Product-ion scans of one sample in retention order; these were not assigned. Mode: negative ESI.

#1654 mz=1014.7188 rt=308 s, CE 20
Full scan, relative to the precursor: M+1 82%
mass/charge,I
152.9970,0.01
255.2336,0.26
256.2296,0.06
271.7112,0.01
279.2324,0.71
280.2338,0.11
391.2357,0.03
391.2961,0.03
392.2319,0.01
409.8483,0.02
410.2263,0.01
422.2165,0.03
556.7484,0.01
736.8031,0.01
752.3994,0.01
752.4843,0.01
752.5178,0.01
754.4553,0.01
970.5425,0.01
1014.7166,1.00

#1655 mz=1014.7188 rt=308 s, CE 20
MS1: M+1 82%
mass/charge,I
152.9971,0.01
254.2294,0.01
255.2303,0.22
256.2522,0.01
257.1089,0.01
279.2143,0.24
279.2351,0.69
279.2974,0.01
279.3493,0.01
280.2344,0.05
281.2407,0.01
283.2686,0.01
295.2432,0.08
391.2213,0.05
391.2507,0.01
392.2412,0.01
414.8745,0.02
440.2182,0.03
496.2542,0.02
671.4706,0.01
734.4621,0.02
752.5046,0.03
806.8336,0.01
1014.7114,1.00

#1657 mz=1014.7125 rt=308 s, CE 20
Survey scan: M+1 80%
mass/charge,I
255.2337,0.16
256.2399,0.04
278.2331,0.01
279.2312,0.73
280.2370,0.09
282.3001,0.02
308.8277,0.01
391.2263,0.09
391.3803,0.02
415.2217,0.04
416.2210,0.01
424.7469,0.03
441.2202,0.01
493.1715,0.01
496.2298,0.04
539.5236,0.01
671.4698,0.02
704.1732,0.01
734.4606,0.01
735.4318,0.01
752.4844,0.01
752.5178,0.01
753.4796,0.03
776.5016,0.01
892.7177,0.01
923.2861,0.01
935.6610,0.01
997.1880,0.01
1014.7142,1.00

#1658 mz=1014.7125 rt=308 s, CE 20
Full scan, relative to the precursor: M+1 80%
mass/charge,I
147.9592,0.02
152.9994,0.06
255.2322,0.25
279.2306,0.98
280.2327,0.09
296.1827,0.01
369.1862,0.01
392.2314,0.02
440.2320,0.02
441.2440,0.01
514.2628,0.02
566.5910,0.01
567.4670,0.02
600.9408,0.04
698.6565,0.02
732.9963,0.01
734.4944,0.03
752.4936,0.02
1014.7194,1.00

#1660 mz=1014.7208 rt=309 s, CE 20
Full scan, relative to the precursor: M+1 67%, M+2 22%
mass/charge,I
169.8761,0.11
255.2354,0.33
256.2344,0.05
257.2285,0.05
277.2088,0.01
279.2309,1.00
280.2314,0.10
281.2422,0.03
283.9692,0.01
305.6968,0.01
392.2172,0.01
392.2373,0.01
415.2201,0.07
482.9533,0.01
497.2466,0.03
627.0375,0.01
713.0680,0.02
734.4556,0.02
752.4821,0.01
752.5178,0.02
856.2788,0.01
857.0186,0.01
910.5918,0.03
995.2818,0.02
1009.6577,0.01
1014.7260,0.96

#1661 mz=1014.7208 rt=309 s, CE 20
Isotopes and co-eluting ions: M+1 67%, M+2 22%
mass/charge,I
176.0733,0.02
255.2299,0.22
256.2355,0.02
257.2432,0.03
274.7945,0.01
279.2362,0.49
279.3163,0.04
280.2249,0.05
280.2406,0.06
280.3253,0.01
282.2505,0.01
326.6618,0.01
391.2281,0.07
392.2345,0.01
410.2415,0.01
416.0491,0.01
440.2023,0.03
440.2271,0.01
468.1352,0.01
496.2369,0.03
545.7194,0.01
559.5750,0.03
577.4518,0.01
583.2482,0.01
671.4666,0.01
690.2798,0.05
705.2951,0.01
752.4926,0.03
753.4583,0.01
973.8807,0.01
1014.7198,1.00

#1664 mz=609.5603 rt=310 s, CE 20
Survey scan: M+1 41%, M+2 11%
mass/charge,I
101.9183,0.51
118.0267,0.51
184.0311,0.40
197.2201,0.42
214.9084,0.67
276.1656,0.78
297.3047,0.44
311.2971,1.00
428.5053,0.49
440.7570,0.47
546.7175,0.49

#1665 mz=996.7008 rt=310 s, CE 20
mass/charge,I
152.9969,0.01
191.0088,0.02
233.2318,0.01
253.2198,0.03
255.2357,0.13
256.2502,0.01
258.0289,0.03
277.2093,0.12
277.2261,0.08
278.2256,0.06
279.2334,0.55
280.2394,0.17
280.9993,0.01
281.2401,0.02
376.9271,0.01
404.1940,0.02
422.1872,0.01
423.2159,0.01
494.6986,0.01
555.1837,0.01
669.0425,0.02
671.4692,0.03
716.4872,0.01
734.4651,0.03
735.4647,0.01
740.4708,0.01
853.8232,0.01
909.2593,0.01
994.6909,0.05
996.7074,1.00

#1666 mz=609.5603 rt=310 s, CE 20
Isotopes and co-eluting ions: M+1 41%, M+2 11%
mass/charge,I
274.4913,1.00
327.3192,0.15
379.3447,0.15
563.5607,0.12

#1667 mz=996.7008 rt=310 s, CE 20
mass/charge,I
255.2319,0.15
256.2351,0.03
277.2169,0.15
278.2177,0.01
278.2325,0.01
278.7895,0.01
278.9645,0.02
279.2000,0.02
279.2372,0.77
279.3278,0.02
280.2370,0.14
281.2446,0.02
422.2249,0.02
644.2002,0.02
672.4559,0.01
716.4805,0.01
733.4195,0.01
734.4839,0.02
740.4658,0.01
978.7057,0.01
980.2820,0.02
994.6668,0.01
994.7295,0.01
996.7076,1.00

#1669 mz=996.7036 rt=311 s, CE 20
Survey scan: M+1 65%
mass/charge,I
202.1105,0.01
253.2228,0.01
255.2312,0.21
256.2354,0.03
256.2628,0.01
277.2175,0.14
278.2217,0.08
279.2336,0.82
280.2371,0.17
281.2558,0.01
281.8794,0.01
391.2181,0.02
422.2084,0.04
423.1956,0.02
478.2282,0.02
498.2806,0.02
716.5076,0.01
717.5021,0.01
734.4971,0.10
735.4653,0.03
748.2451,0.01
757.4874,0.02
808.8547,0.03
994.7074,0.03
996.7061,1.00

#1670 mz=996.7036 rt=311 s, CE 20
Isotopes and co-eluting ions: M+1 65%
mass/charge,I
126.9718,0.01
157.0548,0.01
178.8589,0.01
182.8684,0.01
255.2219,0.11
255.2355,0.23
256.2292,0.02
256.2466,0.01
257.2260,0.01
277.2203,0.11
279.2358,0.63
280.2383,0.27
281.2407,0.01
391.2479,0.01
422.2122,0.04
423.2174,0.03
596.4802,0.01
649.1536,0.01
671.4714,0.03
690.7350,0.02
716.4631,0.01
717.4944,0.02
734.4705,0.06
735.4854,0.03
736.2702,0.01
740.4550,0.02
758.4767,0.01
996.7039,1.00

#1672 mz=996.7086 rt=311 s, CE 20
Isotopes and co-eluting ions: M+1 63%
mass/charge,I
103.1086,0.02
110.1044,0.01
166.9864,0.01
173.9370,0.01
255.2323,0.21
256.2350,0.06
277.2175,0.07
278.2166,0.02
279.2332,0.72
280.2385,0.21
391.2192,0.01
478.2325,0.02
498.3876,0.01
534.9073,0.01
568.9461,0.01
604.6868,0.01
716.4950,0.02
717.4506,0.01
734.4420,0.01
734.4828,0.01
735.4899,0.02
994.6851,0.02
996.7073,1.00

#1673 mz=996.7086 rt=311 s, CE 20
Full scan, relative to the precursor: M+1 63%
mass/charge,I
255.2301,0.19
255.3052,0.02
256.2386,0.05
277.2117,0.02
278.2204,0.05
279.2340,0.71
279.3235,0.01
280.2310,0.13
280.9008,0.01
281.2447,0.02
391.2349,0.01
399.6666,0.01
422.1994,0.01
423.2106,0.02
716.4506,0.03
734.4889,0.07
994.7117,0.05
996.7086,1.00

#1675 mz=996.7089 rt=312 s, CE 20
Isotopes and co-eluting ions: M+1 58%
mass/charge,I
255.2308,0.28
256.2370,0.07
275.2280,0.05
277.2183,0.08
278.2300,0.05
279.2339,0.81
280.1952,0.03
280.2378,0.11
281.2498,0.01
391.2318,0.01
415.2241,0.01
422.2187,0.02
478.2379,0.01
704.8330,0.01
716.4659,0.01
734.4633,0.03
734.6304,0.01
735.4840,0.02
994.6948,0.03
996.7050,1.00

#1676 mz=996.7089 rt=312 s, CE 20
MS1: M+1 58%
mass/charge,I
255.2344,0.25
256.2332,0.06
277.2207,0.04
278.2122,0.05
279.1866,0.04
279.2341,0.81
280.2388,0.15
281.2421,0.04
391.2275,0.04
422.2018,0.01
671.4619,0.01
716.4720,0.02
734.4738,0.05
735.4533,0.01
740.4616,0.01
978.5533,0.01
994.6689,0.02
996.7013,1.00

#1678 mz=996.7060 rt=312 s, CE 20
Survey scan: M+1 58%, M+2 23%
mass/charge,I
104.9565,0.01
149.8198,0.01
255.2338,0.30
256.2363,0.04
257.2396,0.01
277.2205,0.05
278.2316,0.01
279.2349,0.71
280.2371,0.17
281.2352,0.01
391.2213,0.01
422.2046,0.01
423.2251,0.01
548.1600,0.01
548.7800,0.02
668.4872,0.01
671.4824,0.01
734.4976,0.05
735.4869,0.01
741.3859,0.02
994.6990,0.04
996.7024,1.00

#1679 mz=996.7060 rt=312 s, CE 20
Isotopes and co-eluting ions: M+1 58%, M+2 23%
mass/charge,I
255.2314,0.24
256.2259,0.02
256.2417,0.03
277.2164,0.05
278.2194,0.01
279.2334,0.81
280.2324,0.05
305.8665,0.01
422.2112,0.02
423.2049,0.01
424.8992,0.01
635.3975,0.01
719.4766,0.01
734.4843,0.01
996.7103,1.00

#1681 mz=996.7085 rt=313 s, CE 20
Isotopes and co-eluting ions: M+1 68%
mass/charge,I
250.7256,0.01
255.2330,0.24
256.2357,0.07
277.2209,0.04
278.2188,0.01
279.2320,0.68
280.2350,0.09
383.3386,0.02
422.2151,0.01
594.7049,0.01
734.4827,0.01
735.4949,0.02
994.6595,0.01
994.7213,0.02
996.7039,1.00

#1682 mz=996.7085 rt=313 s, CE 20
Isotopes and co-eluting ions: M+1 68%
mass/charge,I
152.9927,0.01
255.2327,0.21
256.2365,0.03
257.2504,0.01
277.2148,0.08
278.2161,0.01
279.1895,0.02
279.2329,0.74
279.2950,0.01
280.2363,0.11
281.2439,0.02
396.2123,0.02
401.0847,0.01
423.2004,0.01
478.2635,0.01
550.4129,0.01
722.9271,0.01
734.4611,0.02
735.4866,0.01
977.3550,0.01
994.6859,0.03
996.7003,1.00

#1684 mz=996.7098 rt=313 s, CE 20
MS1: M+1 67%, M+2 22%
mass/charge,I
255.2325,0.26
256.2322,0.03
277.2231,0.12
278.2261,0.04
279.1973,0.02
279.2330,0.91
280.2344,0.14
391.2354,0.01
422.2236,0.01
460.2202,0.02
478.2407,0.01
520.1359,0.01
671.4698,0.02
672.4808,0.01
716.4717,0.01
734.3601,0.01
734.4686,0.02
735.5041,0.01
994.6906,0.06
996.7061,1.00

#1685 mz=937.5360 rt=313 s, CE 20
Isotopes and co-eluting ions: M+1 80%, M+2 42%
mass/charge,I
326.6906,0.02
468.1989,0.01
506.8605,0.01
509.2149,0.01
509.9630,0.01
526.1868,0.10
526.2805,0.01
527.1424,0.01
527.2060,0.01
528.1874,0.05
536.2161,0.01
540.1238,0.01
540.2003,0.07
541.2076,0.38
542.2134,0.16
543.2098,0.03
543.6732,0.02
547.2750,0.01
595.2302,0.01
612.0767,0.01
612.1923,0.01
612.2388,0.02
613.2280,0.03
614.2184,0.01
622.0463,0.01
666.1813,0.01
671.3557,0.05
877.5059,0.01
878.4808,0.01
886.7367,0.01
891.5213,0.06
892.5158,0.04
892.7725,0.01
893.5380,0.02
918.0751,0.01
937.5347,1.00

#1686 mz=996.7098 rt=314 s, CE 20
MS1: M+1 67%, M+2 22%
mass/charge,I
255.2328,0.28
256.2358,0.06
276.3331,0.01
277.2173,0.07
278.2172,0.02
279.2332,0.67
280.2347,0.13
281.2333,0.01
391.2288,0.01
422.1945,0.01
423.2121,0.01
478.2485,0.01
716.4852,0.01
717.4683,0.02
734.4686,0.02
735.4786,0.03
740.4552,0.01
787.2019,0.01
834.9400,0.01
994.6851,0.02
996.7121,1.00

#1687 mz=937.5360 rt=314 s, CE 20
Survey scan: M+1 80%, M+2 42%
mass/charge,I
183.9317,0.01
468.1497,0.01
484.2062,0.01
509.1879,0.02
514.7789,0.01
524.1932,0.01
526.1929,0.19
527.1862,0.05
528.1934,0.02
536.2363,0.02
538.2491,0.01
539.1873,0.01
539.2195,0.01
540.1920,0.05
541.2158,0.32
542.2147,0.15
542.5554,0.03
543.2267,0.05
563.1903,0.02
565.2000,0.01
582.2051,0.02
595.2126,0.01
596.2368,0.01
612.2258,0.07
613.2314,0.07
614.2488,0.02
624.5660,0.01
640.1279,0.01
696.4073,0.01
891.5402,0.10
892.5460,0.03
892.6304,0.01
893.5556,0.02
893.8489,0.01
894.5378,0.02
937.5427,1.00

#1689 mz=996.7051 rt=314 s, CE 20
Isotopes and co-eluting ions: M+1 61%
mass/charge,I
152.9904,0.01
153.0045,0.02
255.2326,0.26
256.1014,0.01
256.2352,0.03
274.3435,0.02
277.2085,0.09
277.2385,0.01
278.2227,0.06
279.1874,0.01
279.2312,0.74
279.3260,0.04
280.2397,0.17
422.2165,0.01
478.2488,0.01
664.1452,0.02
734.4761,0.02
735.4835,0.01
994.7120,0.03
996.7061,1.00

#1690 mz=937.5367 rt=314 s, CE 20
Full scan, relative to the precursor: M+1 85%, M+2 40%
mass/charge,I
158.9792,0.01
482.1838,0.01
500.9761,0.01
510.2309,0.02
524.3391,0.01
526.1841,0.09
527.1856,0.08
527.2056,0.04
528.1708,0.04
528.2052,0.01
531.9771,0.02
536.1940,0.01
537.2192,0.01
538.2032,0.01
540.2010,0.10
540.2626,0.01
541.2158,0.25
541.2751,0.01
542.2121,0.21
543.2244,0.05
546.8785,0.01
582.2000,0.01
583.2055,0.01
595.2097,0.01
612.2289,0.05
613.2303,0.05
614.2335,0.02
615.2487,0.01
780.9010,0.02
891.5405,0.06
892.5322,0.05
892.6234,0.01
893.5197,0.03
922.2580,0.01
935.5513,0.01
937.5348,1.00

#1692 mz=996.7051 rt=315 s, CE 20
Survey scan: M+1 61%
mass/charge,I
152.9906,0.01
255.2329,0.20
256.2275,0.02
256.2399,0.04
257.2360,0.01
277.2210,0.09
278.2182,0.01
279.2337,0.61
280.2305,0.19
391.2253,0.01
422.2056,0.02
541.9937,0.01
571.2324,0.01
671.4121,0.02
671.5894,0.01
716.4804,0.01
734.4759,0.05
735.4998,0.01
760.5110,0.01
980.3464,0.01
994.7018,0.03
996.7062,1.00

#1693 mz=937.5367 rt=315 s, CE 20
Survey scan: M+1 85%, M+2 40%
mass/charge,I
101.0277,0.01
497.2220,0.01
508.1708,0.01
509.1800,0.01
526.1931,0.10
527.1823,0.04
528.1899,0.01
528.2222,0.01
539.2094,0.02
540.1911,0.04
541.2091,0.24
542.1887,0.03
542.2170,0.11
543.2187,0.02
554.2175,0.01
556.2569,0.01
563.2021,0.01
565.1788,0.01
580.2496,0.01
581.2025,0.01
582.2782,0.01
583.2234,0.01
596.2034,0.03
612.2143,0.03
613.2273,0.03
614.2391,0.03
615.2261,0.01
817.9908,0.01
837.3950,0.01
879.4431,0.01
891.5265,0.05
892.5347,0.05
893.5242,0.04
918.6791,0.03
937.5389,1.00

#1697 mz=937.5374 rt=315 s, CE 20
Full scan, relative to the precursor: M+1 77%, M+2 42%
mass/charge,I
281.2587,0.01
379.1360,0.07
510.1885,0.01
526.1885,0.14
526.8337,0.01
527.1910,0.04
527.2228,0.02
528.1406,0.01
537.1914,0.02
537.2333,0.02
539.2006,0.01
540.2183,0.04
541.2092,0.21
541.2971,0.01
542.1918,0.03
542.2194,0.08
543.2199,0.09
544.4570,0.01
582.2221,0.01
595.2297,0.01
599.2158,0.01
612.2211,0.05
613.2415,0.05
614.2250,0.01
883.5116,0.01
891.5403,0.09
891.8604,0.01
892.5407,0.03
893.4738,0.01
893.5225,0.02
893.6473,0.03
894.5233,0.01
895.5503,0.01
900.5623,0.01
935.5034,0.03
937.5335,1.00

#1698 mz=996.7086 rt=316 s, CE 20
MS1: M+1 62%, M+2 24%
mass/charge,I
255.2345,0.31
256.2400,0.03
277.2172,0.10
277.2416,0.02
278.2197,0.03
279.2326,0.61
280.2351,0.08
296.2078,0.03
391.2225,0.01
422.2105,0.01
478.2476,0.01
671.4589,0.01
671.5096,0.01
672.5180,0.01
716.4739,0.01
734.4781,0.02
735.4606,0.01
736.8797,0.01
740.4773,0.01
757.4774,0.01
994.6808,0.04
996.7073,1.00

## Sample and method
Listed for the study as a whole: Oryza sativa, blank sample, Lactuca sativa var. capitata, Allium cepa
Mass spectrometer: Waters Xevo G2 Q-Tof
This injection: tissue: spike inflorescence; organism: Zingiber mioga
Title: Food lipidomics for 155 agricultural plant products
